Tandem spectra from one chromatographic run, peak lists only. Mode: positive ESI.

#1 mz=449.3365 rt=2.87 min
>25%: 59.064; 147.120; 215.181; 289.261; 431.357; 431.401
<25%: 100.109; 376.322

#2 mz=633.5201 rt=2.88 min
>25%: 633.514
<25%: 59.063; 335.181; 335.219; 339.264; 353.185; 353.201; 353.242; 513.315; 573.452; 597.486; 615.444; 631.457; 631.542

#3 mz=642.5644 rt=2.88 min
>25%: 281.246; 642.565
<25%: 88.114; 133.101; 151.112; 155.140; 165.123; 179.144; 197.191; 207.167; 211.166; 221.220; 245.224; 263.236; 263.247; 295.215; 295.269; 299.254; 299.268; 317.267; 326.305; 344.215; 361.228; 362.239; 522.355; 522.381; 522.409; 560.365; 579.504; 579.531; 582.339; 589.517; 597.513; 607.502; 624.434; 625.484

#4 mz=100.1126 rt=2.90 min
>25%: 55.058; 83.088; 100.115
<25%: 53.043; 54.891; 55.081; 58.066

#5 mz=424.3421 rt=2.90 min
>25%: 239.150; 325.276; 407.336
<25%: 88.115; 89.063; 121.102; 133.084; 133.091; 135.115; 149.017; 169.033; 279.171; 297.259; 315.250; 315.267; 323.232; 407.254; 424.343

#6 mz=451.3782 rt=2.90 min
>25%: 151.117; 321.281; 405.380; 433.373; 451.376
<25%: 59.066; 102.115; 123.046; 183.131; 251.198; 279.266; 319.282; 329.983; 350.212; 364.243; 387.380; 405.354; 415.356; 415.368; 433.352

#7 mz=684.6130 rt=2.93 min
>25%: 88.113; 684.609
<25%: 88.073; 184.072; 211.137; 517.352; 599.457; 621.442; 624.318; 624.447; 667.413; 682.435

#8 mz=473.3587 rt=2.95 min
>25%: 88.114; 473.360
<25%: 59.059; 88.076; 413.255; 420.400

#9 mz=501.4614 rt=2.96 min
>25%: 59.063; 323.227; 501.460
<25%: 116.107; 309.224; 321.217; 361.229; 381.262; 441.215; 443.291; 483.345

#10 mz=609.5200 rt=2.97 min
>25%: 609.520
<25%: 59.064; 88.116; 89.119; 151.079; 167.069; 277.217; 278.211; 279.232; 294.218; 296.237; 309.275; 310.274; 326.313; 433.369; 489.328; 489.357; 489.368; 508.335; 510.362; 549.325; 549.370; 556.438; 556.498; 573.437; 574.424; 574.462; 574.501; 591.398; 591.431; 591.465; 592.429; 592.454; 592.482

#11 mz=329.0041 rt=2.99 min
>25%: 98.986; 329.006
<25%: 174.992; 176.987; 250.987; 250.999; 251.008; 252.997

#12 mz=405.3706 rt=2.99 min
>25%: 405.369
<25%: 59.063; 59.069; 81.066; 81.076; 95.092; 97.106; 148.121; 179.078; 241.024; 265.225; 279.239; 322.195; 322.223; 323.225; 345.206; 346.204

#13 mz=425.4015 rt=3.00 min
>25%: 100.113; 239.147; 324.229; 326.307; 367.274; 383.228; 407.380
<25%: 59.062; 83.091; 89.062; 95.091; 97.101; 149.022; 151.100; 163.143; 177.114; 237.161; 240.151; 240.167; 323.215; 323.231; 326.293; 342.164; 343.189; 365.248; 365.313; 407.360; 407.398; 408.334; 408.354

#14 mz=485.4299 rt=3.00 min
>25%: 100.113; 485.431
<25%: 59.061; 83.085; 260.990; 323.222; 323.249; 324.229; 365.204; 365.272; 397.201; 425.290; 483.809

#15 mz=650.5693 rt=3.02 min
>25%: 370.194; 650.568
<25%: 59.065; 83.087; 100.111; 184.072; 279.240; 334.167; 352.180; 367.282; 368.176; 368.265; 368.284; 388.194; 528.434; 559.433; 562.405; 563.393; 563.427; 579.469; 587.492; 590.248; 590.320; 590.410; 590.465; 597.475; 597.496; 609.490; 615.499; 632.406; 632.428; 632.504; 632.643; 633.403; 633.514

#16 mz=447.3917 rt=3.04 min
>25%: 447.393
<25%: 59.066; 81.071; 123.117; 147.079; 201.121; 277.219; 282.251; 307.248; 308.252; 327.218; 348.321; 348.330; 374.304; 429.372; 429.390; 430.334; 430.371; 430.397

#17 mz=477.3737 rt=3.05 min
>25%: 59.064; 404.339; 404.364; 441.370; 459.347; 459.392
<25%: 102.124; 183.952

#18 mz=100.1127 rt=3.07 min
>25%: 55.057; 83.088; 100.114
<25%: 53.040; 67.059

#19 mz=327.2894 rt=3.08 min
>25%: 327.292
<25%: 57.036; 57.074; 71.087; 77.041; 80.975; 88.076; 88.114; 95.084; 98.984; 109.100; 138.135; 152.062; 153.066; 153.073; 155.090; 168.058; 169.092; 174.991; 215.029; 233.026; 233.043; 250.999; 251.040; 251.056; 253.248; 268.134; 271.258; 271.276; 310.174

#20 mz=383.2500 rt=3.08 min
>25%: 323.227; 383.253
<25%: 309.209; 324.232; 341.238

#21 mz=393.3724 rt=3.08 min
>25%: 149.023; 150.027; 151.028; 352.310; 376.263; 393.367
<25%: 57.078; 69.072; 71.086; 81.074; 83.089; 97.103; 100.117; 109.098; 123.116; 133.100; 135.110; 147.120; 168.039; 169.039; 183.142; 193.164; 197.157; 231.206; 235.207; 251.203; 263.160; 263.240; 280.177; 281.159; 290.195; 292.134; 302.183; 333.016; 351.302; 375.356

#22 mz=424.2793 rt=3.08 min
>25%: 323.226
<25%: 133.081; 133.095; 185.013; 237.148; 239.140; 239.153; 325.287; 341.258; 342.204; 351.337; 364.254; 371.286; 383.225; 383.257; 406.343; 407.339; 407.375; 407.411

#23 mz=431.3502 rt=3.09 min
>25%: 431.348
<25%: 71.091; 153.121; 165.092; 197.075; 311.286; 312.293; 324.188; 330.234; 330.245; 343.267; 413.315; 413.333; 413.348; 413.362

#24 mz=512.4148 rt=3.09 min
>25%: 327.204; 512.412
<25%: 59.062; 59.066; 88.111; 89.059; 104.104; 133.088; 177.115; 221.131; 283.178; 285.235; 352.244; 424.357; 434.300; 452.297; 459.377; 476.295; 477.377; 477.393; 477.422; 495.388

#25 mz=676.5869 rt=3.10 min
>25%: 616.438; 676.584
<25%: 83.085; 100.112; 101.124; 184.076; 330.259; 331.229; 331.252; 351.298; 392.270; 577.485; 579.348; 598.434; 613.390; 615.394; 615.424; 616.175; 616.473; 616.521; 618.439; 618.455; 634.511; 635.426; 640.450

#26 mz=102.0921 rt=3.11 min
>25%: 60.047; 60.084; 102.092
<25%: 53.006; 57.071; 58.068; 59.899; 61.068; 61.885; 74.097

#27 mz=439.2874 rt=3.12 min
>25%: 338.200
<25%: 112.996; 154.976; 169.025; 170.029; 226.081; 294.226; 319.134; 334.180; 336.182; 338.240; 356.216; 379.225; 379.253; 398.214; 398.272; 404.365; 421.272; 422.252; 422.276

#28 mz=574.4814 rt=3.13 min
>25%: 369.336; 515.306; 557.456
<25%: 104.109; 135.120; 146.982; 277.215; 279.229; 295.219; 296.220; 302.222; 323.221; 474.366; 521.428; 539.439; 539.457; 556.447; 572.616

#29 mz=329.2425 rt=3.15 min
>25%: 329.243
<25%: 98.985; 174.991; 175.003; 176.992; 250.997; 252.998; 311.326; 312.136; 312.182

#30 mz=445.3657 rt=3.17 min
>25%: 445.367
<25%: 59.064; 83.088; 100.110; 185.122; 197.083; 309.213; 311.216; 312.288; 323.215; 323.231; 324.224; 324.241; 325.231; 327.218; 327.232; 343.243; 367.266; 384.258; 385.255; 385.279; 410.360; 427.257; 428.361

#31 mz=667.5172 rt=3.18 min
>25%: 309.208; 323.225; 607.497; 667.517
<25%: 327.224; 341.239; 367.287; 383.250; 649.477; 649.503

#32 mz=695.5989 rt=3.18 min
>25%: 351.309; 695.599
<25%: 350.204; 350.310; 355.216; 580.542; 635.456

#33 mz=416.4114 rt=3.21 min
>25%: 363.361; 381.370
<25%: 57.073; 69.072; 71.087; 95.087; 111.118; 121.102; 135.117; 139.113; 149.135; 157.123; 163.149; 167.142; 181.160; 185.155; 191.179; 199.170; 205.197; 209.195; 213.188; 227.201; 241.219; 245.224; 255.232; 263.236; 265.253; 269.249; 281.247; 283.263; 299.256; 311.291; 345.353; 380.173; 399.343; 416.406

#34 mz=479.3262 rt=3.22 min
>25%: 88.115; 479.322
<25%: 59.063; 59.075; 88.077; 89.115; 89.123; 309.204; 309.216; 323.225; 443.365

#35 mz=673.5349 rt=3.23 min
>25%: 329.244; 613.410; 613.498
<25%: 317.174; 329.320; 355.207; 367.279; 389.255; 613.328; 613.360; 613.441; 613.527; 615.434; 615.449; 631.503; 635.467; 637.404; 637.422; 638.477; 655.488

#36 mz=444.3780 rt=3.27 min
>25%: 59.063; 444.380
<25%: 100.112; 121.066; 133.087; 165.090; 185.117; 233.191; 277.217; 310.212; 311.294; 315.181; 323.226; 324.229; 363.363; 381.372; 383.245; 384.255; 384.287; 399.246; 409.370; 427.304; 427.375

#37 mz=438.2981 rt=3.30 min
>25%: 169.025; 421.270; 438.297
<25%: 113.000; 239.148; 253.252; 403.345; 421.358

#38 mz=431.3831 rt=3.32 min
>25%: 67.056; 81.071; 88.113; 103.130; 123.044; 226.183; 228.191; 312.291; 349.251

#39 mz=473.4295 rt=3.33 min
>25%: 88.113; 413.265; 473.431
<25%: 59.064; 83.064; 88.078; 353.237; 413.296; 414.262; 415.280; 420.399

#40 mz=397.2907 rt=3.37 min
>25%: 397.293
<25%: 59.064; 83.088; 88.112; 88.117; 102.126; 102.132; 102.141; 137.149; 155.032; 173.041; 216.950; 252.159; 256.965; 276.946; 279.167; 285.166; 296.202; 314.214; 337.055; 337.212; 337.239; 337.256; 338.966; 339.234; 339.256; 361.343; 379.358; 380.318

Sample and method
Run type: pooled QC
Study: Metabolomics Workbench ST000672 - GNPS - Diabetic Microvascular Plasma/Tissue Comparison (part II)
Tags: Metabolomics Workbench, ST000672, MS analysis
